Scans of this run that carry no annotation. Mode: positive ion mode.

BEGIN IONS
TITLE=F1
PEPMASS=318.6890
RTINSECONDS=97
91.0541 15
110.0707 26
118.0670 10
119.0496 34
129.1021 56
136.0753 100
137.0790 10
147.0434 18
166.0603 20
220.1058 9
222.1232 10
237.1346 15
239.1507 20
240.1338 15
END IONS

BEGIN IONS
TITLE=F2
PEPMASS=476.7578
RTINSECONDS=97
110.0703 100
111.0736 37
129.1019 83
164.1163 60
166.0613 64
205.0968 68
220.1067 50
227.1051 42
237.1322 76
240.1323 40
251.1478 57
258.1455 44
276.1588 59
451.2676 47
END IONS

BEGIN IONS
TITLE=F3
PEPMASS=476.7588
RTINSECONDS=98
110.0711 100
129.1009 92
130.0834 48
136.0747 42
164.1166 54
166.0621 97
199.1062 47
209.1348 73
223.1570 53
227.1033 48
237.1354 50
251.1479 49
258.1435 70
356.1404 68
END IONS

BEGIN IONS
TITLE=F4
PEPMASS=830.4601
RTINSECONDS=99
185.0894 17
185.1690 13
235.1152 12
282.1680 11
284.1252 16
363.1912 17
371.1578 13
412.2162 43
413.2183 19
531.2776 43
532.2822 16
618.3186 21
747.0189 11
830.4588 100
END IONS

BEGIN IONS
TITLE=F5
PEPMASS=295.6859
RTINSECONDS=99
97.0752 57
102.0595 33
103.0551 48
120.0800 88
136.0742 100
147.0421 34
164.0704 34
165.0658 41
189.0703 34
195.1111 40
221.0142 34
232.1345 33
237.1250 34
249.1200 33
END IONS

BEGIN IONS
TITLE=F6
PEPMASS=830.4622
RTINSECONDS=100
169.0954 11
185.0916 17
185.1619 10
244.1352 15
284.1177 17
363.1817 15
371.1519 19
412.2271 19
413.2086 10
531.2778 59
532.2743 16
583.2995 13
618.3040 18
830.4594 100
END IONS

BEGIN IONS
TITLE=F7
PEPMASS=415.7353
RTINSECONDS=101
129.1024 100
141.1011 26
157.0966 52
169.0962 22
185.0916 45
185.1642 99
213.1591 28
226.1179 41
238.1170 23
244.1286 44
248.1592 27
256.1272 22
284.1229 64
371.1574 23
END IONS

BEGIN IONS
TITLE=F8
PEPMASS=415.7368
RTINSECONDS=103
129.1023 99
141.1018 31
157.0968 55
169.0958 28
185.0919 42
185.1645 100
213.1593 28
226.1185 49
238.1183 17
244.1285 42
248.1612 22
256.1294 17
284.1246 50
371.1560 18
END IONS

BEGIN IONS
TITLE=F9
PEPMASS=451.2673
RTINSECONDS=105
104.0522 21
110.0716 42
122.0595 18
136.0831 27
165.1174 18
166.0581 29
166.1019 18
176.1143 19
181.1079 25
192.0758 37
209.1015 100
213.0862 19
230.1128 40
238.1065 26
END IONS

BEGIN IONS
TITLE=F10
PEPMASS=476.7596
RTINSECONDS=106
110.0715 100
129.1025 27
147.1121 31
164.1172 32
166.0597 66
209.1404 31
220.1067 37
223.1556 30
227.1015 29
237.1351 71
251.1499 43
258.1443 35
350.2172 27
352.1985 25
END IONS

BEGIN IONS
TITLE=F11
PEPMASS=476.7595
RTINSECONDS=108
110.0719 100
129.1024 44
130.0865 40
147.1123 27
164.1181 41
166.0600 58
199.1079 42
209.1398 38
220.1091 50
237.1336 89
251.1487 32
258.1440 43
276.1549 35
290.1615 32
END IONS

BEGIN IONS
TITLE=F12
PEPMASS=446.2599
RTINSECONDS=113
110.0711 43
129.0987 50
136.0877 40
192.0799 67
208.0969 29
209.1028 100
209.1369 25
230.1137 25
237.1353 30
240.1405 27
249.0729 25
278.1146 34
286.1146 30
308.1743 54
END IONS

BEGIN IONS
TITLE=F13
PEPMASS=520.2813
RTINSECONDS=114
110.0712 42
129.1020 62
166.0610 53
171.0748 42
173.1277 67
189.0850 28
201.1211 37
215.1375 34
220.1067 32
227.1014 25
237.1337 100
240.1323 35
251.1489 37
270.1426 56
END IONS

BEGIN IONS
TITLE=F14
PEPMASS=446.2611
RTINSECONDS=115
110.0698 33
120.0747 14
129.1003 18
166.0607 15
176.1234 15
181.1095 22
192.0759 37
209.1020 100
221.0055 16
227.0960 15
230.1142 37
238.1116 14
275.0115 17
351.2055 16
END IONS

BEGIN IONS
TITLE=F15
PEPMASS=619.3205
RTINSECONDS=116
115.0866 7
157.1326 17
175.1161 8
185.1255 18
226.1174 9
251.1108 13
269.1194 23
289.1311 9
304.1673 7
435.2034 7
488.2779 36
489.2865 9
540.0085 11
619.3222 100
END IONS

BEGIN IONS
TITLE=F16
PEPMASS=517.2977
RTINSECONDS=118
110.0711 71
129.1021 76
158.0930 54
166.0601 44
173.1271 40
186.0880 42
189.0860 80
215.1373 33
220.1040 42
237.1339 100
240.1347 35
270.1443 73
288.1517 42
350.2179 35
END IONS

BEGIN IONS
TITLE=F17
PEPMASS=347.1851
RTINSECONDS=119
110.0719 100
129.1018 71
164.1173 14
166.0615 53
167.0796 15
178.1331 20
209.1386 29
220.1083 45
223.1536 25
234.1436 13
237.1341 80
240.1336 16
251.1516 19
290.1610 16
END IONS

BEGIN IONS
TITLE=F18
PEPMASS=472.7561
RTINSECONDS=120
110.0711 55
129.1029 59
130.0864 49
147.1102 37
157.0981 42
166.0592 68
185.1638 100
199.1078 31
226.1188 36
227.1053 58
237.1337 71
258.1426 51
356.1453 34
427.2252 39
END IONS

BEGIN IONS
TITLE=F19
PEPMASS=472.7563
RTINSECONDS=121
110.0720 75
129.1035 87
147.1116 51
157.0989 75
166.0604 100
185.1632 94
213.1610 56
220.1053 62
223.1566 77
227.1060 49
237.1320 58
244.1315 61
251.1503 82
412.2142 50
END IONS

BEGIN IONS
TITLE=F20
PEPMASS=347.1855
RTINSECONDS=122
110.0716 100
129.1019 86
138.0668 19
164.1192 32
166.0609 66
178.1331 21
209.1383 30
220.1085 55
223.1546 28
234.1448 17
237.1338 97
238.1368 20
240.1353 27
251.1490 50
END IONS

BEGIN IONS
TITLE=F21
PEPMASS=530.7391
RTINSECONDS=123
110.0713 58
130.0515 32
136.0750 70
148.0597 100
181.1014 18
209.1025 27
219.0986 36
228.1344 18
248.1175 19
266.1217 20
337.1941 30
365.1945 38
408.2322 20
437.2260 18
END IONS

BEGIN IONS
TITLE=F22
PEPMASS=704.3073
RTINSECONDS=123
171.0767 14
171.1119 14
231.0971 100
234.1051 16
258.1064 15
286.1396 34
332.1452 19
343.1231 18
355.1562 16
357.1739 20
411.1893 14
456.2027 20
470.2600 14
474.2133 17
END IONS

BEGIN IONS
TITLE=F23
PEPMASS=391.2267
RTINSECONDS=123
120.0831 38
129.1008 69
130.0838 31
136.0747 100
157.1325 43
159.0775 29
159.1108 31
173.1288 33
185.1241 39
205.1190 52
207.1129 46
239.1490 43
240.1335 56
244.1261 34
END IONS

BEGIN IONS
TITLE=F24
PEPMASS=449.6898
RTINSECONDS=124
110.0706 45
136.0862 12
164.1168 16
166.0593 26
181.1061 45
182.1116 13
192.0755 47
209.1018 100
209.1404 24
210.1062 16
213.0853 21
230.1122 24
247.1167 14
308.1711 12
END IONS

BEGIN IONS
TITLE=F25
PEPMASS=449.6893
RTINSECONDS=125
110.0718 49
136.0858 14
166.0607 17
181.1072 20
192.0746 24
209.1026 100
209.1429 16
213.0867 16
219.1227 12
230.1119 40
237.1355 20
247.1188 11
308.1716 19
334.1491 12
END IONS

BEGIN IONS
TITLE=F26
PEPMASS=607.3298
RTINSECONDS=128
161.0904 17
171.0719 50
187.1439 18
189.0859 47
207.0974 21
215.1389 38
270.1426 100
271.1473 45
288.1527 50
302.1678 21
314.2042 19
373.2357 15
401.2364 19
502.2921 16
END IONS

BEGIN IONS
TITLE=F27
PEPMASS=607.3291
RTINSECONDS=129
120.0788 15
161.0894 22
171.0759 60
185.1654 26
189.0838 38
207.0988 36
213.1530 17
215.1386 35
242.1551 16
270.1435 100
271.1508 17
288.1550 77
302.1674 17
401.2363 25
END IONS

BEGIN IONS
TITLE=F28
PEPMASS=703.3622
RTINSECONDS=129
231.0963 100
234.1068 23
258.1103 25
286.1407 73
300.1549 21
332.1449 20
357.1770 58
371.1906 24
442.2682 19
456.2091 34
470.2580 24
474.2178 18
571.3059 18
703.3535 30
END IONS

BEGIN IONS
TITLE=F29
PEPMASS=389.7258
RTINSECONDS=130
129.1023 43
136.0750 100
137.0788 9
157.1327 10
159.1108 10
181.0938 16
185.1290 9
205.1170 13
207.1115 20
216.0983 9
222.1215 9
239.1494 15
240.1339 20
339.2009 15
END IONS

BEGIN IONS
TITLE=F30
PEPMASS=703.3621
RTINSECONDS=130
133.0613 23
187.0710 20
231.0969 100
258.1060 31
286.1388 80
326.0989 21
332.1420 26
355.1590 22
357.1764 53
371.1911 24
442.2658 28
456.2089 23
470.2595 39
703.3654 33
END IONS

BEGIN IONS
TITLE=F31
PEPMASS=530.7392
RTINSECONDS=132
110.0716 66
130.0490 28
136.0756 47
148.0599 100
181.1075 20
209.1026 37
219.0967 27
266.1246 27
337.1648 15
337.1977 31
365.1912 29
379.1851 14
408.2344 21
436.2303 17
END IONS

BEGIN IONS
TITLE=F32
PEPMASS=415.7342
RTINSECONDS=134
129.1014 100
141.1017 47
157.0948 36
169.0947 36
185.0909 39
185.1646 64
213.1618 40
226.1163 36
234.0748 31
244.1258 27
248.1572 25
284.1183 30
371.1481 30
412.2125 28
END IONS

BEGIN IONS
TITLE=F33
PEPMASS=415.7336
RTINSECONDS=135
116.0709 27
129.1018 100
141.1020 24
157.0978 27
173.1303 25
185.0905 31
185.1633 86
209.0956 24
226.1193 29
234.0749 26
244.1297 57
248.1614 25
266.1402 36
284.1260 54
END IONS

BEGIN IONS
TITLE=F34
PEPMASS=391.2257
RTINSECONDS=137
120.0815 34
129.1013 100
130.0839 34
136.0746 96
141.1024 65
147.1121 49
157.0951 46
169.0950 43
173.1291 35
185.1640 67
207.1116 51
216.0959 49
226.1205 42
284.1225 53
END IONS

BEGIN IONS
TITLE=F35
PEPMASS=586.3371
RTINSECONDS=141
129.1011 28
141.0992 20
147.1130 23
173.1284 22
185.1634 100
201.1225 19
213.1590 74
216.0973 23
246.1767 19
300.1932 22
436.7437 89
480.2615 66
480.7665 26
586.3289 35
END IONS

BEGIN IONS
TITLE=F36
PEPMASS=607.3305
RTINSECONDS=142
161.0923 11
171.0758 28
185.1639 13
187.1439 10
189.0861 35
201.1223 9
207.0967 23
215.1364 28
242.1492 9
270.1434 100
288.1548 51
302.1742 13
401.2409 15
484.2771 13
END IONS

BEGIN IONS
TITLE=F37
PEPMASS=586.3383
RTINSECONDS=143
129.1007 21
147.1108 20
157.0977 15
173.1285 15
185.1643 100
186.1677 21
201.1245 16
213.1591 62
244.1282 14
436.7455 32
437.2470 19
480.2559 30
513.2697 13
586.3416 14
END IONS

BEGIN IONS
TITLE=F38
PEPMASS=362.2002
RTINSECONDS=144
110.0712 100
111.0726 11
120.0789 16
156.0765 13
181.1059 14
185.1647 18
201.1234 17
202.1017 15
209.1006 13
219.1476 16
220.1526 11
275.1219 14
303.1433 34
322.1892 19
END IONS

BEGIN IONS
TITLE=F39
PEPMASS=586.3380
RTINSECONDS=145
129.1017 15
141.1011 16
147.1120 16
157.0958 17
169.0959 14
185.1638 100
213.1582 67
246.1798 13
284.1223 15
436.7456 39
437.2443 31
480.2590 34
480.7649 14
586.3353 21
END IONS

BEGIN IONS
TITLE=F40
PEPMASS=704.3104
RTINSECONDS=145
171.0755 14
231.0968 100
232.1000 13
234.1072 13
258.1076 19
286.1388 51
329.1808 16
332.1461 15
355.1612 16
357.1770 33
371.1920 14
442.2663 15
456.2082 29
470.2602 20
END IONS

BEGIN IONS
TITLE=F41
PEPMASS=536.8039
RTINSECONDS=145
110.0689 30
129.1003 36
136.0771 24
163.0415 27
173.1287 41
200.1055 22
227.1023 33
239.1279 22
283.0604 24
367.1942 45
420.2582 38
430.7199 24
466.2579 100
535.2611 27
END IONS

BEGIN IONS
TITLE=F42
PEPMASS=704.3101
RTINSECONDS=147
171.0758 13
171.1117 16
231.0961 100
234.1078 27
258.1085 23
286.1390 66
329.1807 18
332.1444 16
357.1761 44
358.1793 12
371.1932 19
442.2643 15
456.2056 23
470.2593 28
END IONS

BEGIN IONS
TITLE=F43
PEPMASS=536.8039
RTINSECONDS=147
137.0226 14
163.0405 18
169.1377 15
173.1279 14
187.1454 15
201.1221 21
283.0591 18
356.1476 16
357.1911 23
367.1950 41
368.1920 20
420.2581 17
466.2610 100
467.2685 31
END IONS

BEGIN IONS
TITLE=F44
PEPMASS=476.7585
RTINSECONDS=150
110.0732 100
129.1009 51
130.0847 34
147.1125 50
166.0601 46
181.0965 28
223.1561 56
227.1006 37
237.1345 67
240.1385 28
251.1522 56
258.1427 71
263.1024 28
276.1535 47
END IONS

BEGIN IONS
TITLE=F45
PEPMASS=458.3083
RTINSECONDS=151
110.0712 14
112.0858 15
115.0859 15
129.1018 19
155.0804 13
172.1071 18
197.1023 100
198.1041 18
214.1283 33
232.1376 26
245.1851 14
310.1830 15
345.2243 32
458.3069 93
END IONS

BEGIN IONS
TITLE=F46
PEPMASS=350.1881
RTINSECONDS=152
110.0711 79
129.1019 30
142.1221 19
143.1174 11
156.0760 100
157.0788 9
166.0614 9
187.1429 55
189.0877 14
217.0820 15
237.1308 12
240.1348 8
251.1496 9
269.1611 13
END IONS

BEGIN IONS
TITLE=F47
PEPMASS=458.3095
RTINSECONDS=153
115.0867 15
140.0828 19
159.1107 11
172.1100 18
197.1014 64
214.1294 34
232.1389 33
245.1890 11
271.1768 12
299.2236 11
310.1884 11
345.2256 45
384.2694 14
458.3072 100
END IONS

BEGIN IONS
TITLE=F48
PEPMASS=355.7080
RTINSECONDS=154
110.0723 25
129.1026 100
136.0745 14
156.0782 10
161.0912 7
166.0607 8
185.1640 14
198.1236 12
216.1327 30
223.1535 7
234.1206 12
251.1505 15
293.1500 8
310.1786 15
END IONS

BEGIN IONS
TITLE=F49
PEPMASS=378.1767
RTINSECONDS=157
110.0713 100
111.0742 12
120.0804 22
156.0760 50
212.1176 12
213.1218 7
225.0965 8
243.1115 17
257.1375 15
263.1045 9
283.0553 6
285.1386 9
338.1669 7
376.1769 7
END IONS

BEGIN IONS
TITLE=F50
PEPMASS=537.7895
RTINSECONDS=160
120.0618 41
129.1002 53
137.0236 37
187.1459 100
199.1088 70
207.1124 37
215.1372 85
240.1350 75
283.0616 55
341.1640 37
356.1440 58
357.1980 37
430.7238 45
431.2308 43
END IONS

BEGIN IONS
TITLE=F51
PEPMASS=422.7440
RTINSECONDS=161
129.1022 100
141.1035 30
157.0970 40
169.0969 31
185.0930 38
185.1649 70
213.1591 32
226.1189 42
238.1186 23
244.1300 52
256.1274 21
262.1761 35
273.1514 28
284.1242 43
END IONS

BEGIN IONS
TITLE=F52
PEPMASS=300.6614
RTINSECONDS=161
110.0732 100
120.0826 85
129.1030 38
130.0677 40
132.0789 36
136.0686 40
143.1146 42
156.0774 56
158.0888 44
159.0900 53
170.0573 38
182.0949 37
208.0935 34
209.1028 39
END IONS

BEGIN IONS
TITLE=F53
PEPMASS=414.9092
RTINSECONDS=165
129.1026 100
141.1019 32
157.0976 35
169.0966 18
185.0928 16
185.1649 51
186.1234 13
201.1234 15
213.1605 17
216.0985 22
218.1501 29
226.1176 22
244.1299 14
284.1250 22
END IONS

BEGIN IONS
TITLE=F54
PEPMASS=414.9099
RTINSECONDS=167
129.1029 100
141.1022 24
157.0975 31
167.0811 10
169.0969 18
185.0922 21
185.1647 49
201.1236 15
213.1601 14
216.0981 19
218.1497 26
226.1189 20
244.1294 17
284.1246 24
END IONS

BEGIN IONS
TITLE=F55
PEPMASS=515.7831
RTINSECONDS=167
110.0714 33
129.1017 86
157.0964 37
158.0962 30
171.1480 90
173.1291 28
185.1643 68
199.1454 100
200.1386 34
213.1553 28
216.0994 28
228.1337 64
327.2010 47
472.2643 32
END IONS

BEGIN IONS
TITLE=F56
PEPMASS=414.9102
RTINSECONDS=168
129.1027 100
141.1019 25
157.0969 33
169.0972 16
173.1286 10
185.0916 20
185.1650 52
201.1236 14
213.1591 14
216.0976 18
218.1499 19
226.1189 20
244.1290 15
284.1241 22
END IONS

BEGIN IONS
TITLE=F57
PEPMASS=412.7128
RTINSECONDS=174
110.0718 39
129.1024 16
130.0508 19
148.0604 32
164.1187 11
166.0615 49
209.1396 21
220.1084 37
223.1557 12
237.1353 100
238.1380 13
251.1497 21
350.2200 41
380.1936 12
END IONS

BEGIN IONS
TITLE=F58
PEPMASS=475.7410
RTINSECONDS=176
110.0718 100
131.0821 66
156.0778 56
157.1350 24
159.0770 28
183.1135 17
209.1036 41
212.0925 17
227.1134 47
246.1457 18
251.1510 16
316.1499 21
364.1730 22
453.2187 23
END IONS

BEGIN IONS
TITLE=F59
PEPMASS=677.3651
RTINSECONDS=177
129.1020 100
141.1016 20
156.0826 21
167.0989 22
183.1159 22
200.1380 91
217.1169 52
228.1339 45
242.1885 22
252.1719 26
339.2051 22
413.2556 39
414.2611 22
452.2531 52
END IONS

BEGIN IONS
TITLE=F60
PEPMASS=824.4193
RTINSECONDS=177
166.0605 30
220.1086 16
237.1348 100
238.1360 20
350.2186 82
351.2210 22
352.1993 18
374.1577 55
380.1960 27
433.2561 22
451.2688 82
452.2725 26
475.2059 19
824.4156 70
END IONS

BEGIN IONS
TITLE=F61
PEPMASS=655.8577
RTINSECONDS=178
110.0724 25
129.1029 13
166.0617 44
209.1406 25
220.1090 32
227.1026 12
237.1358 100
238.1380 12
240.1346 11
251.1519 15
350.2207 31
356.1468 15
451.2684 18
655.8573 13
END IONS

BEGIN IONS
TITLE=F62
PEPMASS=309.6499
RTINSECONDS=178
103.0554 22
110.0723 47
120.0821 100
121.0849 9
141.1022 4
156.0776 53
156.0983 6
157.0800 4
179.0931 4
197.1036 5
201.1245 22
211.1092 4
225.0989 10
243.1101 13
END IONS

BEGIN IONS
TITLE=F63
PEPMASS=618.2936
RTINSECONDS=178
110.0722 31
120.0815 17
156.0775 100
157.0792 10
197.1035 6
201.1237 8
225.0991 24
235.1089 11
243.1096 54
244.1131 5
263.1036 25
356.1935 11
471.2239 6
618.2930 33
END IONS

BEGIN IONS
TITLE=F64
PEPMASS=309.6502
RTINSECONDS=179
103.0551 27
110.0725 49
120.0821 100
121.0848 10
141.1025 4
152.0826 3
156.0775 43
156.1006 4
157.0796 4
167.0933 4
201.1243 16
209.1281 4
225.0986 8
243.1102 9
END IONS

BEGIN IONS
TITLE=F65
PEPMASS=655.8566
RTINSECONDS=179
110.0724 25
129.1022 17
166.0612 62
209.1407 25
220.1091 47
227.1033 17
237.1355 100
238.1381 22
251.1512 24
350.2201 54
356.1486 20
451.2672 21
471.2583 15
484.2438 14
END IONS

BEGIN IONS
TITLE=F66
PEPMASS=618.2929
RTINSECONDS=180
110.0721 29
120.0816 16
156.0774 100
185.1662 10
201.1227 12
213.1623 16
225.0980 23
235.1089 14
243.1099 59
244.1128 8
263.1036 25
356.1935 14
373.1964 6
618.2910 34
END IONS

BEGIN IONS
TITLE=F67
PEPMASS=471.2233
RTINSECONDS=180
120.0812 100
129.1024 41
141.1012 12
146.0608 95
155.1174 24
156.0772 12
174.0540 21
183.1126 26
192.0670 33
200.1395 32
228.1339 17
252.1723 14
269.1616 15
277.1571 14
END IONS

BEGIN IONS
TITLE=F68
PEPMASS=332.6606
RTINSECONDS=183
110.0725 59
119.0500 7
120.0816 23
135.0687 8
136.0767 64
137.0794 5
156.0778 100
157.0801 7
174.0924 16
192.1026 15
207.1249 5
235.1201 33
237.1246 21
253.1310 25
END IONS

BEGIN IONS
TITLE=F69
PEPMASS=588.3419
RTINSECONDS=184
157.1348 89
158.0936 32
185.1298 76
186.0885 42
189.1246 20
216.0997 100
242.1151 19
268.1675 26
286.1773 23
287.1376 54
303.1678 17
341.1835 29
404.2170 18
471.2608 36
END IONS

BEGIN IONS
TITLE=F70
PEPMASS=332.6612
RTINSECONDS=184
110.0727 51
119.0500 10
120.0820 21
135.0683 10
136.0767 66
137.0789 6
156.0781 100
157.0800 7
174.0925 18
192.1028 13
207.1252 5
235.1209 31
237.1253 20
253.1315 20
END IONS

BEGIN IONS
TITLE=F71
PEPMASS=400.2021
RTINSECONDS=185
110.0703 83
120.0833 46
129.1051 64
136.0767 62
143.1147 56
156.0776 100
173.1301 39
186.0902 37
192.0642 44
195.1130 34
212.1134 40
226.1589 35
231.1061 35
235.1214 48
END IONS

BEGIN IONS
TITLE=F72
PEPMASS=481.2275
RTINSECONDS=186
110.0724 31
120.0820 100
121.0849 9
130.0510 17
147.0772 14
167.0934 7
195.0885 16
201.1237 8
217.0985 7
225.0994 16
235.1086 13
263.1036 9
264.1095 7
282.1210 13
END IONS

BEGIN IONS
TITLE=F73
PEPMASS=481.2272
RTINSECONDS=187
110.0721 40
120.0817 100
121.0845 12
130.0510 23
147.0774 11
167.0918 7
169.0976 7
195.0887 18
217.0994 9
225.0998 17
235.1107 11
249.1258 8
263.1029 9
282.1203 8
END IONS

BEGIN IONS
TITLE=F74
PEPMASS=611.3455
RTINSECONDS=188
110.0713 46
120.0830 24
129.1030 100
173.1292 58
199.1040 30
209.0936 40
217.1200 29
237.1342 26
244.1314 49
251.1504 23
262.1180 28
316.1531 28
356.1814 22
609.3201 25
END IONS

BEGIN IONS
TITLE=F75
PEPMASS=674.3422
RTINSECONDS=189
183.1141 28
187.0721 29
201.0884 21
201.1243 55
203.1390 32
211.1075 21
244.0950 100
258.1095 25
268.1299 39
315.1324 58
325.1531 35
454.1971 29
472.2088 31
674.3418 32
END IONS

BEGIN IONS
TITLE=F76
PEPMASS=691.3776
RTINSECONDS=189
110.0725 22
129.1028 33
166.0619 40
186.1241 24
199.1053 16
209.1403 16
220.1092 40
237.1360 100
238.1375 20
251.1505 17
350.2213 55
356.1447 17
413.2531 18
451.2697 24
END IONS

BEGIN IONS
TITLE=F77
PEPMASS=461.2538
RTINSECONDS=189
110.0721 54
129.1020 34
166.0615 54
191.1045 39
199.1093 15
209.1382 24
220.1092 40
223.1574 26
227.1022 18
237.1373 100
238.1365 17
251.1485 24
350.2209 23
451.2675 16
END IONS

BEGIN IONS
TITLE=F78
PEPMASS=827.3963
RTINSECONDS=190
110.0723 22
209.1050 10
223.1568 8
251.1522 13
260.0884 7
384.1901 37
385.1931 9
455.2285 13
553.2778 18
581.2739 28
582.2761 9
625.3353 8
694.3588 17
827.3979 100
END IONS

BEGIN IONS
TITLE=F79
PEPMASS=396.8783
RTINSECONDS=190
103.0559 21
110.0729 39
120.0833 100
121.0853 10
129.1032 6
130.0876 10
147.1140 11
167.0943 6
183.1148 6
195.0894 15
197.1051 9
201.1252 29
225.1001 18
282.1226 13
END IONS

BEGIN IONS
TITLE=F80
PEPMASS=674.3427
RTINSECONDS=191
115.0520 25
183.1140 25
187.0726 29
201.0886 26
201.1245 59
203.1405 30
211.1089 24
244.0950 100
268.1308 43
315.1324 57
325.1538 39
343.1645 24
454.1977 33
472.2089 24
END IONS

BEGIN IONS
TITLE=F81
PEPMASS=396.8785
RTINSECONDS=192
103.0558 17
110.0728 30
120.0828 100
121.0854 9
129.1036 6
130.0877 8
147.1140 8
167.0943 5
195.0892 12
197.1043 9
198.0900 5
201.1249 22
225.1000 14
282.1215 10
END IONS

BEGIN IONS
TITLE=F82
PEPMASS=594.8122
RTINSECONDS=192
110.0727 52
120.0823 100
129.1032 32
130.0874 31
147.1137 44
195.0893 20
212.1187 20
217.0984 20
225.1002 30
235.1088 45
246.1830 28
263.1053 56
589.3357 35
594.8127 41
END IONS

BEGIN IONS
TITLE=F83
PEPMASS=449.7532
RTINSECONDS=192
116.0718 39
129.1038 100
136.0770 10
143.0827 18
161.0934 36
171.0775 29
173.1296 19
185.1663 14
189.0885 23
197.1296 9
216.1364 39
270.1465 16
310.1783 22
397.2117 9
END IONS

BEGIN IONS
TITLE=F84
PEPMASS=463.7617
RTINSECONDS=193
110.0734 50
120.0813 86
129.1024 66
176.1103 45
183.1141 90
185.1644 44
189.0866 100
201.1249 60
213.1240 51
217.0870 67
237.1363 69
238.1337 46
243.1351 95
251.1471 70
END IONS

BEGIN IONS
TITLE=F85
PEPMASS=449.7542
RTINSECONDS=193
116.0721 49
129.1037 100
136.0768 8
143.0831 19
161.0934 32
171.0775 26
173.1296 18
185.1661 13
189.0887 22
198.1256 10
216.1364 36
270.1471 11
310.1797 16
397.2113 9
END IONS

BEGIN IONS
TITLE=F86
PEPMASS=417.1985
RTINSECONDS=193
103.0553 10
110.0730 42
120.0822 100
121.0850 9
167.0937 8
179.0939 7
195.0894 19
197.1049 12
201.1246 17
217.0980 7
225.1001 15
235.1105 8
282.1207 10
371.1692 11
END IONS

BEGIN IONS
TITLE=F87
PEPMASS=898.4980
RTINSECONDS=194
129.1023 35
189.0888 12
216.1360 24
270.1479 28
271.1480 9
288.1603 28
310.1780 19
317.1833 17
397.2090 17
401.2418 11
498.2631 13
502.2926 11
571.3195 9
898.4974 100
END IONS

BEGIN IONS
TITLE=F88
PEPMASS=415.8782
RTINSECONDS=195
110.0724 92
120.0823 27
129.1039 58
130.0670 36
132.0827 53
136.0780 100
159.0930 91
165.0561 39
170.0619 45
182.0817 25
187.0881 35
209.1062 31
230.1320 32
266.1275 31
END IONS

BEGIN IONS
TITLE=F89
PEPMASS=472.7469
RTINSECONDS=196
120.0823 38
129.1040 56
130.1038 10
136.0766 18
143.1190 11
144.0829 10
162.0930 30
171.1150 15
181.1004 17
207.1156 100
208.1178 17
230.1532 33
331.2011 11
355.6950 20
END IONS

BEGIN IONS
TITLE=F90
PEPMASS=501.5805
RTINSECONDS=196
110.0729 30
129.1041 32
130.0523 46
132.0820 34
136.0783 41
148.0626 100
159.0928 48
186.1255 22
187.0885 43
209.1057 18
219.0991 18
230.1311 55
258.1256 23
266.1274 19
END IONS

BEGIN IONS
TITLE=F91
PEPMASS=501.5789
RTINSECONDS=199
110.0730 100
120.0839 44
129.1034 88
130.0512 79
132.0831 30
136.0768 51
147.0777 42
148.0622 55
159.0934 42
173.1310 30
185.1294 33
187.0875 58
230.1321 39
316.6782 32
END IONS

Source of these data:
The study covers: Homo sapiens, Rattus norvegicus
Instrument: maXis
Preparation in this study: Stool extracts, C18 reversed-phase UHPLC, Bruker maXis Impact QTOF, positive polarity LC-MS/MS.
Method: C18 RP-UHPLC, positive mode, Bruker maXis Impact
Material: stool
Project: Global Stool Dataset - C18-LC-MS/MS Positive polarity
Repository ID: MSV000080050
